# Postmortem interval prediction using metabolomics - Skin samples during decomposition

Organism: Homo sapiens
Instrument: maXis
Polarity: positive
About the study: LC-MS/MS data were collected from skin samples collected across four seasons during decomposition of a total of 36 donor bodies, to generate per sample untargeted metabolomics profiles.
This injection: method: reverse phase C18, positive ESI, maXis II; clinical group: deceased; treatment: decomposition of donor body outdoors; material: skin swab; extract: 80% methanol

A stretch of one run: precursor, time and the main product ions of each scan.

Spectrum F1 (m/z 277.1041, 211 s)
# over 25%
277.106
# 5 to 25%
166.036 207.058 265.113 275.079
# up to 5%
209.080 227.044 233.114 234.127 237.137 265.007

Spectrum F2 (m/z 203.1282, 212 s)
# over 25%
203.131
# 5 to 25%
97.050 105.031 122.109 139.109 149.048 157.127 184.137 185.081 186.107 191.063
# up to 5%
117.922

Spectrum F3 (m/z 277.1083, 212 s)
# over 25%
277.107
# 5 to 25%
91.056 107.038 111.040 165.059 167.043 202.006 230.934 235.125 238.079 243.084 244.880 257.083 275.171

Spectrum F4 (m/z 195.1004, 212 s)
# over 25%
120.085 135.118 151.045 159.115 176.915 191.018 191.051

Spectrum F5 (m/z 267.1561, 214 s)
# over 25%
267.154
# 5 to 25%
99.043 148.988 149.058 163.024 167.113 169.056 170.053 203.100 207.050 209.120 233.162 237.078 243.056 249.141
# up to 5%
153.088 205.093 265.138

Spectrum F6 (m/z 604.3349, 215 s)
# over 25%
133.088 337.100 365.134 604.336
# 5 to 25%
89.059 188.106 210.115 233.076 261.108 289.113 290.086 291.102 291.151 366.141 393.185 437.209 601.318 601.838

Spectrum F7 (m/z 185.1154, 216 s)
# over 25%
185.114
# 5 to 25%
85.029 105.025 163.071 163.111 181.107 181.132
# up to 5%
121.103 145.109 167.118 183.113

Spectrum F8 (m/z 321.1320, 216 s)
# over 25%
91.056 123.037 154.057 165.118 189.126 209.040 229.147 233.006 259.139 261.114 319.115 319.149 319.195

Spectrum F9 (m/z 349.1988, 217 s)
# over 25%
349.198
# 5 to 25%
99.045 109.103 113.094 117.090 143.072 163.077 165.117 177.105 192.017 199.132 215.027 267.111 297.196 306.172 311.164 333.212 347.186

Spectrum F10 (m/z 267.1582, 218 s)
# over 25%
267.156
# 5 to 25%
99.078 125.096 136.083 163.124 169.084 173.135 184.082 190.123 196.998 203.098 217.019 223.089 231.138 249.130 249.188 251.166 265.134

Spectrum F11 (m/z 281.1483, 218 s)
# over 25%
126.050 147.044 211.075 263.211
# 5 to 25%
91.050 101.093 113.131 124.042 135.102 149.052 182.985 193.140 201.127 219.213 225.080 247.232 279.087 279.116

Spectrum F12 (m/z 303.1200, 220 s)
# over 25%
303.122
# 5 to 25%
89.016 99.023 139.036 145.068 165.066 177.047 201.145 224.121 227.072 245.061 262.124 268.169 279.051 280.049 283.152 287.192

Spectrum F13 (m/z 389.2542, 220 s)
# over 25%
389.252
# up to 5%
144.069 178.057 187.076 189.116 194.091 197.007 205.088 209.093 223.053 232.944 275.206 351.130 369.124 373.159 373.193 373.213 387.244

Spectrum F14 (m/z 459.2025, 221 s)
# over 25%
233.081 249.113 249.144
# 5 to 25%
133.085 134.076 177.118 203.109 205.010 234.086 245.135 249.189 250.114 271.152 283.176 415.282 457.171
# up to 5%
169.019 437.133

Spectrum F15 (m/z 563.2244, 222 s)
# over 25%
337.107 338.105 365.139
# 5 to 25%
93.063 121.055 135.086 164.082 173.138 177.102 183.106 247.090 249.150 329.058 335.039 338.066 391.172 409.050 547.303

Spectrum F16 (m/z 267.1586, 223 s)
# over 25%
106.043 113.061 119.086 143.089 167.069 185.121 191.060 193.041 205.124 205.205 208.109 213.083 215.036 247.082 249.090 249.135 251.167 256.043

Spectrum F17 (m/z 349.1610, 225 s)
# over 25%
349.164
# 5 to 25%
247.082 347.138
# up to 5%
86.064 99.048 164.979 180.971 197.014 207.105 223.091 233.037 261.104 267.158 293.184 295.192 334.216 347.104 347.175

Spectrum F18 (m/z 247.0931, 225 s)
# over 25%
247.095
# 5 to 25%
105.034 141.087 145.080 163.040 169.080 175.078 190.139 202.945 213.082 237.089

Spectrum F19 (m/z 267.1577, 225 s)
# over 25%
105.034 121.111 134.019 149.053 152.014 183.107 191.029 191.071 201.083 207.111 209.071 233.130 249.120 249.151 249.260 250.151 256.060 265.119

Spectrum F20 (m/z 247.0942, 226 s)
# over 25%
247.097
# 5 to 25%
99.084 124.089 175.143 185.073 187.089 197.012 201.041 203.080 211.137 245.193
# up to 5%
139.109 231.141

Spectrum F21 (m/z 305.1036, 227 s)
# over 25%
115.079 218.050 265.156 287.188 303.135 305.104
# 5 to 25%
93.071 97.111 105.034 159.103 175.024 214.038 227.150 238.087 261.104 285.136 289.181 303.027

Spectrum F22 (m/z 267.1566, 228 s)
# over 25%
267.154
# 5 to 25%
99.046 149.154 166.104 184.111 191.072 203.061 221.071 231.141 233.147 239.178 245.048 249.131 249.151 250.166 251.184 265.115
# up to 5%
151.113

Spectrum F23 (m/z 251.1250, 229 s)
# over 25%
110.087 151.167 161.118 178.101 179.005 187.150 192.111 201.070 218.262 247.099 249.023 249.053 249.125

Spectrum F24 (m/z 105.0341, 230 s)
# over 25%
105.033
# 5 to 25%
105.073
# up to 5%
105.446

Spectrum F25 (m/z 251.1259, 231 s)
# over 25%
114.037 125.083 159.113 167.103 170.107 175.099 190.087 191.105 204.137
# 5 to 25%
235.123

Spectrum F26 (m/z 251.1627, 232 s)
# over 25%
251.160
# 5 to 25%
107.083 109.052 179.099 186.106 191.072 196.084 233.129 234.121 235.117 241.036
# up to 5%
159.073 181.160 183.098 193.129 213.114 222.219 232.122

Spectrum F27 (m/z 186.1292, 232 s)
# over 25%
163.111 181.102
# 5 to 25%
112.916 145.100 163.088 165.091 170.023 177.989

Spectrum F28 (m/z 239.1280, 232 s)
# over 25%
163.074 164.075
# 5 to 25%
93.069 106.025 117.098 121.023 134.069 152.119 195.073 197.126 220.095 221.062 223.161

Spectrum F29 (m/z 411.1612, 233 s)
# over 25%
411.163
# 5 to 25%
291.115 351.145 409.253
# up to 5%
107.057 121.102 122.059 149.063 151.116 224.143 231.095 233.070 292.125 352.098 352.148 373.195 391.220 409.193

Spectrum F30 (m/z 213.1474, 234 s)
# over 25%
150.064
# 5 to 25%
105.033 106.024 133.056 139.040 149.052 149.064 149.116 150.028 151.068 156.116 167.087 176.136 176.159 178.095 180.020 194.140 208.987

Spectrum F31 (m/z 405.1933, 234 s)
# over 25%
405.188
# 5 to 25%
125.103 149.047 149.090 193.092 227.128 232.052 233.044 240.138 243.057 243.126 245.097 337.112 359.252 366.117 387.191 387.226 388.198

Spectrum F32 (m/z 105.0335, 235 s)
# over 25%
105.033
# 5 to 25%
105.062
# up to 5%
105.196

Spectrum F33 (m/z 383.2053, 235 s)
# over 25%
99.042 135.048 165.014 259.136 261.145 277.147 347.205 365.201 381.145 381.181 381.231
# 5 to 25%
144.104 178.045 225.134 236.142 285.140 299.182 311.063

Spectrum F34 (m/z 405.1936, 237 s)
# over 25%
97.020 163.062 163.083 219.031 220.124 220.998 232.185 233.085 235.096 269.133 293.202 302.142 321.175 333.183 337.214 369.271 383.113 387.184

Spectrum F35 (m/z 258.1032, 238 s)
# over 25%
103.080 105.032 106.023 106.035 107.043 160.967 163.047 163.074 164.084 179.000 197.013 209.075 213.155 219.226 223.119 241.164 251.130 258.105

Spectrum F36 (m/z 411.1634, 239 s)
# over 25%
411.164
# 5 to 25%
149.093 231.095 291.110 351.138 395.261 409.176 409.249
# up to 5%
95.087 131.074 191.136 209.111 265.156 291.145 309.204 347.220 352.149 369.202

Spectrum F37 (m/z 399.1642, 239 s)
# over 25%
149.059 397.201
# 5 to 25%
89.064 95.053 177.026 178.990 183.106 187.111 189.050 189.077 193.098 211.101 233.086 293.099 361.164 381.208 381.249 399.162

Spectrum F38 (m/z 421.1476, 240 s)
# over 25%
421.149
# 5 to 25%
163.077 180.993 243.166 261.110 301.145 311.068 353.113 419.229
# up to 5%
180.952 185.117 221.110 229.159 233.064 262.089 333.144 337.158 368.172

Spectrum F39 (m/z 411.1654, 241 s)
# over 25%
411.167
# 5 to 25%
85.067 105.013 105.034 109.062 149.047 149.096 157.097 163.072 177.115 189.124 231.096 258.104 351.150 378.202 409.153 409.236 409.273

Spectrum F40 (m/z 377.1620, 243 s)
# over 25%
258.101
# 5 to 25%
105.034 160.990 178.999 197.017 215.029 295.089 313.099
# up to 5%
161.992 209.068 249.101 259.108 260.103

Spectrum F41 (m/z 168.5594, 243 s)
# over 25%
99.042 105.029 106.041 121.069
# 5 to 25%
139.111

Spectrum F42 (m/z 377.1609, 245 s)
# over 25%
258.100
# 5 to 25%
105.034 160.992 179.003 197.010 259.103 295.088 313.096
# up to 5%
106.040 149.064 189.037 197.081 209.063 215.023 255.047 260.087 277.062 314.094

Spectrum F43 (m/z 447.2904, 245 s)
# over 25%
447.291
# 5 to 25%
149.061 163.076 239.131 261.111 445.148 445.249
# up to 5%
93.075 118.076 197.018 201.095 208.088 211.095 239.044 239.108 257.140 331.172 429.194

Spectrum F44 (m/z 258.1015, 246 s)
# over 25%
105.032 163.077 164.078 178.997 197.013 215.023 240.133 258.101
# 5 to 25%
117.088 118.095 160.994 163.043 191.058 207.055 209.063 239.130 240.102 255.057

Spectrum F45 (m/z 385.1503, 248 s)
# over 25%
105.033 107.049 163.080 253.017 266.090 311.066
# 5 to 25%
99.049 147.090 182.981 212.983 227.128 234.995 271.020 287.111 295.086 309.054 311.015 312.078

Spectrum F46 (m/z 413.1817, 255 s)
# over 25%
149.061 193.089 203.086 247.124 307.115 411.194
# 5 to 25%
115.044 116.041 149.023 150.063 159.062 175.112 194.090 204.105 211.114 235.091 235.130 295.163

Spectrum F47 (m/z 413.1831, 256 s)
# over 25%
105.075 125.099 149.058 175.112 193.082 203.091 211.101 247.121 259.102 261.110 295.119 295.152 296.121 307.105 317.185 377.214 411.184 411.238

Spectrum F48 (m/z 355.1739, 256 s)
# over 25%
235.134
# 5 to 25%
95.053 115.073 117.073 131.085 133.102 151.115 159.104 175.081 175.108 211.099 225.105 235.097 236.135 242.198 295.158 309.101 353.221

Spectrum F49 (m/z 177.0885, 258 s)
# over 25%
177.087
# 5 to 25%
95.071

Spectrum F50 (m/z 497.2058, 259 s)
# over 25%
259.096 261.110 497.203
# 5 to 25%
260.095 262.116 437.180
# up to 5%
175.110 257.114 377.160 495.181

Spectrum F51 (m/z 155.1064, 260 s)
# over 25%
109.104 155.110
# 5 to 25%
93.057 95.050 95.084 109.049 109.065 137.101 137.130
# up to 5%
94.070 110.095

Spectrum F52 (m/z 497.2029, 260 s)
# over 25%
261.110 497.199
# 5 to 25%
175.115 259.098 262.113 377.155 437.181
# up to 5%
233.081

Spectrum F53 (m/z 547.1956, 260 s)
# over 25%
337.104
# 5 to 25%
233.079 338.108
# up to 5%
233.048 262.115

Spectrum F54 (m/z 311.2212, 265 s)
# over 25%
91.047 105.033 109.098 163.102 167.137 178.127 197.091 206.191 207.126 215.065 223.127 277.172 291.147 293.176 293.202 293.230 295.184 309.192

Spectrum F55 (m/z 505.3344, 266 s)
# over 25%
505.327
# 5 to 25%
155.114 181.121 233.080 261.086 261.099 262.123 265.149 266.140 267.145 285.078 293.175 294.183 337.099 355.215 415.177 453.268 503.279

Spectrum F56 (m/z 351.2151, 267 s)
# over 25%
351.212
# 5 to 25%
107.077 149.053 153.091 181.065 233.142 245.105 246.077 257.184 297.098 323.078 349.146 349.203
# up to 5%
187.098 199.141 277.198 317.172 335.168

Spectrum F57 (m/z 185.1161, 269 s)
# over 25%
185.114
# 5 to 25%
125.034 131.969 166.085 167.036 181.957
# up to 5%
119.049

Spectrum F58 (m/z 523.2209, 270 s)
# over 25%
195.115 201.135 217.112 221.123 225.132 261.033 261.107 262.109 283.123 285.081 313.105 343.152 365.133 463.188 464.201 521.234 521.302 521.349

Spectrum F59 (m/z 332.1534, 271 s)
# over 25%
149.062
# 5 to 25%
105.026 106.026 149.026 150.063 167.141 169.052 183.062 184.060 198.012 245.068 262.123 277.148 285.217 295.160 295.211 314.230 316.156

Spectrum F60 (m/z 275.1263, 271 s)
# over 25%
275.129
# 5 to 25%
153.130 177.094 181.121 207.139 217.070 231.065 233.086 233.146 255.175 273.113
# up to 5%
108.867 183.971
